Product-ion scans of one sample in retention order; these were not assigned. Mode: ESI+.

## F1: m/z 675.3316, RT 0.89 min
strong (>30%): 675.3299
medium (5-30%): 244.1324 318.1667 332.1848 673.3787 448.1793 344.1870 269.1271 673.3208 449.2046 215.1375 299.1039 546.2928 268.1660 241.0739 445.2237 447.2155 229.1148 345.1828 245.1014 217.0729 241.1393

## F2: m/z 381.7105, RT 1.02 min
strong (>30%): 136.0753 292.1265 215.1388 381.7110
medium (5-30%): 380.1924 240.1335 239.1497 181.0964 129.1035 343.2338 373.2000 240.1054 239.1121 257.1606 137.0764 216.1372 147.0439 211.1187 119.0494 207.1136 270.1461 156.0727

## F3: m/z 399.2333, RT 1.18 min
strong (>30%): 399.2335
medium (5-30%): 188.0707 205.0968 175.1198 158.0919 197.1291
weak (<5%): 206.0974 116.0725 382.2071 229.1237 199.0684 215.1388 332.1373 198.1360 340.1733 225.1700 235.1027 188.0292 260.1270 230.1146 308.1521 183.1084

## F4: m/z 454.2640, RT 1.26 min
strong (>30%): 454.2649 215.1389 244.1282
medium (5-30%): 229.1548 228.1352 211.1068 229.1150 216.1400 240.1305 129.1024 116.0683 245.1293 373.1914 408.2362 436.2256 147.0735
weak (<5%): 183.1126 288.1088 337.1895 211.0586 241.1395 230.1098

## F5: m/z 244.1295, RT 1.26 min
strong (>30%): 244.1299
medium (5-30%): 129.1057 130.0920 217.1397 175.1171 146.0623 197.0954 201.1180 226.1452 180.1025 147.0711 147.1032 197.1239 229.1178 226.1080 183.0824 211.1440 242.1695 170.1041 217.0827 227.1013 218.1345

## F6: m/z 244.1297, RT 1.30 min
strong (>30%): 244.1296 86.0974 147.0763
medium (5-30%): 217.1291 183.1527 228.1326 165.0756 226.1451 125.0323 104.0416 126.0559 185.1645 196.1428 240.1381 155.0415 121.0824 229.1106 130.0503 131.1176 154.0471 181.0975 200.1210

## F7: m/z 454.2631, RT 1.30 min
strong (>30%): 454.2653 244.1283 215.1387 211.1066
medium (5-30%): 229.1522 229.1220 228.1357 216.1484 183.1171 436.2271 436.2110 147.0750 452.2229 245.1299 408.2180 240.1313 408.2407 141.0982 305.1260 201.1177 212.1144 116.0698

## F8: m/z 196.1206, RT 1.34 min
strong (>30%): 120.0785 147.1147
medium (5-30%): 130.0884 120.0248 129.1024 86.0970 179.0767 130.0672 148.1173 187.1066 117.0749 122.0872 154.0806 169.1356 182.0667 121.0812 180.0732 112.0719 193.1366 131.0936 167.0767 106.0327

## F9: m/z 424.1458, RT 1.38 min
strong (>30%): 147.0760 229.1182 244.1244 241.0807 258.1090 199.0682 328.1121 165.0969 422.2012 102.0527 175.1080 183.1119 101.0669 130.0516 282.1036 201.0832 245.1319 370.1465 120.0773 191.1093 205.0597 276.1235

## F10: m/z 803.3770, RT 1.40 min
strong (>30%): 803.3732 244.1266 444.2445
medium (5-30%): 472.2370 240.1400 574.2938 258.1400 332.1455 582.3202 230.1115 203.1031 241.1152 355.1659 129.1013 414.2348 428.2509 473.2416 454.2172 583.3477 284.1957 198.1250 545.3162

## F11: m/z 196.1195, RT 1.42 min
strong (>30%): 120.0787
medium (5-30%): 147.1141 169.1439 92.0496 115.0864 103.0509 119.9896 124.0733 121.0848 140.0355 164.0717 153.1150 129.0667 147.0836 130.0903

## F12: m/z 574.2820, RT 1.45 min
strong (>30%): 574.2827 243.1102 485.2336 226.0838
medium (5-30%): 372.1497 244.1351 209.0569 355.1264 187.1078 571.2900 227.0932 572.2877 215.1385 244.0956 181.0602 228.1283 332.1686 243.0830 258.1076 199.1075 373.1345 183.1436

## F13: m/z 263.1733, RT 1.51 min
strong (>30%): 157.1336 244.1644 185.1297
medium (5-30%): 245.0887 86.0986 158.1350 226.1513 186.1329 147.1145 245.1731 98.0600 195.1134 175.0885 246.0968 213.1219 129.1039 254.1553 143.1188 157.0885 84.0835 226.1204
weak (<5%): 126.0533

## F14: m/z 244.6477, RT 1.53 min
strong (>30%): 217.1353 129.0997 120.0813 84.0825 226.1561 229.1171 98.0614 147.1140
medium (5-30%): 147.0741 198.1297 218.1343 101.1099 227.1032 121.0636 199.1446 227.1415 209.1246 130.0816 226.1199 218.0999 134.0428 219.1353

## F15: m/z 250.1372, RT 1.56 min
strong (>30%): 120.0806 156.0796 219.1499 235.1174
medium (5-30%): 250.1403 110.0717 112.0894 86.0934 169.1264 183.1069 189.1283 139.0628 104.0484 103.0520 121.0756 169.0988 178.1283 197.1154 138.0681 147.1084 209.1265 248.1453

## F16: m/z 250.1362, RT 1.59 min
strong (>30%): 120.0802 156.0768 121.0823 235.1199 219.1488
medium (5-30%): 110.0725 247.1553 86.0981 116.0676 207.0938 157.0688 178.0879 104.0446 111.0783 227.1005 220.1432 132.1051 198.1154 129.0991 206.1109 140.0867 169.1296

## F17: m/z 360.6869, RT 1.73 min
strong (>30%): 116.0714 110.0736 129.1006 227.1758 244.1277 176.1183 226.1144
medium (5-30%): 355.1610 253.1273 181.0961 359.1337 207.1467 337.1557 235.1136 253.0700 192.0730 221.1446 254.1272 181.0587 245.1598 351.2526 289.1449

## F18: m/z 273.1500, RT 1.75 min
strong (>30%): 230.1131
medium (5-30%): 266.1053 195.0755 231.1105 118.0882 213.0898 226.1518 214.1160 225.0860 116.0712 267.1150 173.0995 230.0737 129.1009 186.1345 212.1046 215.1429 84.0445 166.0904 178.0499 104.0544 171.1092

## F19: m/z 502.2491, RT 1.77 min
strong (>30%): 187.1071 344.1821 502.2522
medium (5-30%): 500.2692 244.1273 227.1021 199.1084 188.1112 301.1453 217.0799 298.1368 316.1486 345.1905 385.1728 244.0992
weak (<5%): 286.1684 229.1189 197.1297 326.1689 331.1582 189.0868 240.1303

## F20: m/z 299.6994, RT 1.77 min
strong (>30%): 244.1635 199.1792 86.0957
medium (5-30%): 120.0784 298.1366 227.1799 227.1188 116.0658 298.1010 157.1307 240.1379 114.0912 162.1026 202.0457 226.1565 225.1692 211.1413 209.1002 181.0946 183.1480 144.0808 102.0513

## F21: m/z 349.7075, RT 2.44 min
strong (>30%): 143.1174 171.1124 217.1166 312.1917 183.1483 211.1424
medium (5-30%): 318.1644 199.1066 144.1219 294.1836 313.1921 215.1437 120.0652 268.1653 218.1217 184.1546 172.1157 102.0563 212.1470
weak (<5%): 129.1043 169.1337 126.0639

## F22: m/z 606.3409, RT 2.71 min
strong (>30%): 576.3471 314.1719 553.3349 245.1140 577.3553 211.1430 251.1480
medium (5-30%): 229.1539 604.2973 554.3387 217.1236 223.1529 489.2346 183.1490 315.1785 213.1220 360.2109 326.2075 427.2513 197.1279 326.1746 604.2224

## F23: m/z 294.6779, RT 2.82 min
strong (>30%): 116.0702 263.1515 235.1555
medium (5-30%): 264.1534 122.0720 183.1489 117.0734 236.1584 95.0636 235.1216 86.0989
weak (<5%): 264.1210 235.0671 265.1459 123.0702 230.1242 293.1538 130.0595 267.2068 227.1092 183.1201 293.1176

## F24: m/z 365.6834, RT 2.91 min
strong (>30%): 244.1654 167.0817 217.1327
medium (5-30%): 245.1296 243.0814 229.1552 215.0861 245.1698 340.1338 129.1012 238.1271 147.1101 221.1045 218.1325 116.0698 120.0796 168.0837
weak (<5%): 130.0873 84.0796 226.1549 247.1474 104.0515

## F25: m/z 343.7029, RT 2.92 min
strong (>30%): 229.1539
medium (5-30%): 116.0738 230.1625 215.1381 214.1343 213.0863 342.1805 128.1058 311.1748 142.1185 232.1130 211.1426 230.1051 169.1095 86.0988 199.0946 110.0719
weak (<5%): 142.0746 197.1224 243.1300 244.1437 199.1770

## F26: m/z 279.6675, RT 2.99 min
strong (>30%): 120.0805 199.1451 171.1488 166.0874
medium (5-30%): 263.1394 121.0845 169.1346 182.1159 167.1159 195.1115 167.0872 197.1308 172.1555 197.1082
weak (<5%): 200.1481 264.1428 86.0991 183.1308 183.0847 184.0878 180.0974 261.0801

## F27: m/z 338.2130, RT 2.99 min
strong (>30%): 116.0708 237.1339
medium (5-30%): 166.0609 261.1377 209.1386 117.0743 220.1080 164.1148 110.0726 279.1488 238.1367
weak (<5%): 251.1462 332.2103 287.1800 178.1333 205.1450 223.1560 166.0358 162.0946 331.1742 231.0948 233.1512

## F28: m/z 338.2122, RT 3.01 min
strong (>30%): 116.0696 237.1331
medium (5-30%): 220.1079 261.1369 209.1376 166.0585 233.1391 251.1534 238.1333 229.1541 110.0700 178.1319
weak (<5%): 117.0719 132.1060 237.1027 223.1498 209.1030 86.0983 279.1435 183.1549 190.0979 280.1498

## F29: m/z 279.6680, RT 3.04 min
strong (>30%): 120.0811 166.0854
medium (5-30%): 171.1487 199.1437 197.1256 169.1300 121.0834 167.0857 263.1476 179.0864 200.1482 178.0852 229.1539 94.0793 183.1221 190.0883 274.1736 278.1006 149.0732 268.2068 116.0506 206.1013

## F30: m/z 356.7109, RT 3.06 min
strong (>30%): 229.1560 240.1460
medium (5-30%): 116.0714 223.1212 183.1470 337.1970 230.1593 217.1232 300.1738 197.0692 241.1440
weak (<5%): 141.1053 180.1095 117.0607 153.1022 199.0903 169.1095 183.1192 187.1431 180.0512 195.1108 180.0747

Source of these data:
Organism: Staphylococcus epidermidis
MS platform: maXis
Sample: setting: healthy human skin isolate; material: bacterial culture supernatant extract; medium: Tryptic Soy Broth; extract: methanol
Project: Staphylococcus healthy skin isolates
Accession: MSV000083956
